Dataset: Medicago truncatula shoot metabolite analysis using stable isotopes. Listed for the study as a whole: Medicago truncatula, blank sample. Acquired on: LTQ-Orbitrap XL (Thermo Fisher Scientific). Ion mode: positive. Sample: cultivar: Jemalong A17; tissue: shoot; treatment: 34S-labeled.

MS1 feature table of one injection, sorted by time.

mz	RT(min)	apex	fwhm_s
151.035	5.10	4.3e5	13
167.013	5.10	3.0e5	15
102.034	5.10	1.3e5	13
125.986	5.13	4.0e5	15
324.247	5.13	2.9e5	9
115.050	5.13	2.8e5	15
110.009	5.13	2.6e5	12
186.956	5.13	1.2e5	15
130.086	5.16	4.4e5	12
391.285	5.16	4.1e5	16
163.133	5.16	3.6e5	9
113.133	5.16	2.4e5	12
103.050	5.16	2.3e5	13
158.003	5.16	1.7e5	15
119.107	5.16	1.4e5	13
171.149	5.16	1.4e5	18
371.316	5.16	1.2e5	16
166.070	5.19	2.7e5	5
195.088	5.19	2.2e5	17
179.070	5.19	1.9e5	13
309.166	5.19	1.2e5	10
154.159	5.19	1.1e5	13
102.055	5.22	4.9e5	10
164.074	5.24	5.6e5	5
169.085	5.24	4.0e5	5
106.951	5.27	5.4e5	5
261.251	5.27	4.9e5	16
185.115	5.27	2.0e5	13
124.037	5.30	2.0e5	23
305.060	5.30	1.8e5	10
158.964	5.30	1.6e5	15
226.952	5.30	1.3e5	9
378.901	5.30	1.2e5	9
207.051	5.30	1.1e5	10
188.052	5.30	1.1e5	11
389.022	5.30	9.8e4	8
394.875	5.32	3.8e5	15
132.126	5.32	3.3e5	16
321.034	5.32	2.1e5	9
462.862	5.32	2.0e5	14
310.913	5.32	1.8e5	14
131.132	5.32	1.7e5	12
178.059	5.32	1.6e5	15
530.850	5.32	1.1e5	9
131.124	5.32	9.7e4	14
478.836	5.35	5.0e5	17
216.015	5.35	2.8e5	21
714.747	5.35	2.8e5	17
546.824	5.35	2.5e5	14
412.847	5.35	2.1e5	18
698.773	5.35	1.7e5	12
782.734	5.35	1.6e5	14
367.964	5.35	1.6e5	20
950.657	5.35	1.5e5	15
603.874	5.35	1.3e5	16
253.047	5.35	1.2e5	8
614.811	5.35	1.2e5	11
1034.619	5.35	1.1e5	14
337.008	5.35	1.1e5	8
934.683	5.35	9.7e4	9
435.951	5.35	9.7e4	15
296.192	5.38	6.6e5	18
326.887	5.38	6.4e5	17
174.938	5.38	6.1e5	18
562.798	5.38	5.4e5	16
201.089	5.38	4.1e5	29
798.708	5.38	2.9e5	15
630.785	5.38	2.8e5	15
866.696	5.38	2.0e5	12
648.757	5.38	1.7e5	16
800.706	5.38	1.6e5	14
564.796	5.38	1.5e5	17
480.834	5.38	1.1e5	17
294.196	5.40	3.9e5	17
198.864	5.40	1.6e5	6
434.775	5.40	1.5e5	6
282.826	5.40	1.5e5	6
214.838	5.43	2.0e5	7
366.787	5.43	1.6e5	7
450.749	5.43	1.5e5	9
602.698	5.43	1.3e5	6
298.800	5.43	1.3e5	7
518.737	5.43	1.2e5	6
534.711	5.43	1.0e5	7
328.885	5.43	1.0e5	17
646.759	5.45	5.4e5	16
730.721	5.45	5.0e5	16
968.629	5.45	1.3e5	15
152.956	5.45	1.1e5	16
781.688	5.45	9.7e4	10
814.682	5.47	5.3e5	15
664.731	5.47	4.4e5	15
982.605	5.47	4.1e5	13
882.670	5.47	3.1e5	16
966.632	5.47	2.3e5	15
108.949	5.47	2.0e5	19
1050.593	5.47	1.6e5	15
789.674	5.47	1.6e5	12
1052.591	5.47	1.5e5	13
451.925	5.47	1.3e5	20
796.662	5.47	1.3e5	10
884.668	5.47	1.3e5	15
949.611	5.47	1.2e5	7
864.650	5.47	1.1e5	10
780.689	5.47	1.1e5	12
823.668	5.47	1.1e5	13
1150.528	5.47	1.0e5	13
907.630	5.47	1.0e5	9
739.707	5.47	9.7e4	9
914.618	5.50	5.5e5	12
898.644	5.50	4.1e5	15
998.579	5.50	3.8e5	12
797.662	5.50	2.3e5	9
755.681	5.50	1.7e5	9
839.642	5.50	1.7e5	9
754.682	5.50	1.6e5	10
713.700	5.50	1.6e5	7
923.604	5.50	1.4e5	9
873.636	5.50	1.4e5	10
728.675	5.50	1.3e5	10
788.676	5.50	1.2e5	13
865.650	5.50	1.2e5	10
880.624	5.50	1.2e5	10
705.713	5.50	1.2e5	12
1152.527	5.50	1.1e5	12
834.652	5.50	1.1e5	13
872.637	5.50	1.1e5	10
712.701	5.50	1.1e5	10
514.780	5.50	1.1e5	15
1007.565	5.50	9.8e4	7
1066.567	5.52	2.7e5	12
1082.541	5.52	2.3e5	10
721.687	5.52	1.7e5	9
729.674	5.52	1.5e5	9
965.584	5.52	1.5e5	9
881.623	5.52	1.5e5	9
446.793	5.52	1.4e5	15
770.656	5.52	1.4e5	9
957.598	5.52	1.1e5	9
704.714	5.52	1.0e5	13
855.759	5.52	1.0e5	9
202.030	5.55	6.3e5	16
930.592	5.55	5.6e5	10
1014.553	5.55	3.8e5	9
1016.551	5.55	3.4e5	9
619.848	5.55	2.3e5	18
804.649	5.55	2.2e5	7
813.635	5.55	2.1e5	7
805.648	5.55	2.0e5	10
1100.513	5.55	2.0e5	9
530.754	5.55	2.0e5	12
1084.539	5.55	1.9e5	10
1098.515	5.55	1.8e5	7
535.887	5.55	1.8e5	16
771.655	5.55	1.8e5	9
855.616	5.55	1.6e5	7
720.688	5.55	1.6e5	9
890.609	5.55	1.6e5	7
772.654	5.55	1.6e5	9
598.742	5.55	1.6e5	12
812.636	5.55	1.5e5	9
703.810	5.55	1.5e5	16
168.930	5.55	1.5e5	15
838.643	5.55	1.5e5	10
850.626	5.55	1.4e5	10
782.638	5.55	1.4e5	7
687.693	5.55	1.4e5	7
698.677	5.55	1.4e5	10
682.703	5.55	1.4e5	12
766.665	5.55	1.3e5	12
934.588	5.55	1.3e5	9
821.622	5.55	1.2e5	7
278.870	5.55	1.2e5	15
854.617	5.55	1.1e5	9
1166.503	5.55	1.1e5	10
1184.475	5.55	1.1e5	6
686.694	5.55	1.1e5	10
1168.501	5.55	9.9e4	9
342.106	5.55	9.7e4	7
862.604	5.57	6.5e5	9
710.655	5.57	6.0e5	7
946.566	5.57	4.5e5	9
635.822	5.57	4.0e5	7
794.616	5.57	4.0e5	7
294.844	5.57	3.6e5	9
383.938	5.57	3.4e5	12
712.653	5.57	3.2e5	7
551.861	5.57	3.1e5	9
467.899	5.57	2.8e5	10
546.728	5.57	2.7e5	7
299.976	5.57	2.6e5	19
878.578	5.57	2.5e5	6
1030.527	5.57	2.4e5	7
796.614	5.57	2.4e5	7
1032.525	5.57	2.4e5	7
614.715	5.57	2.0e5	10
880.576	5.57	1.9e5	7
803.745	5.57	1.8e5	6
462.767	5.57	1.8e5	7
719.784	5.57	1.7e5	6
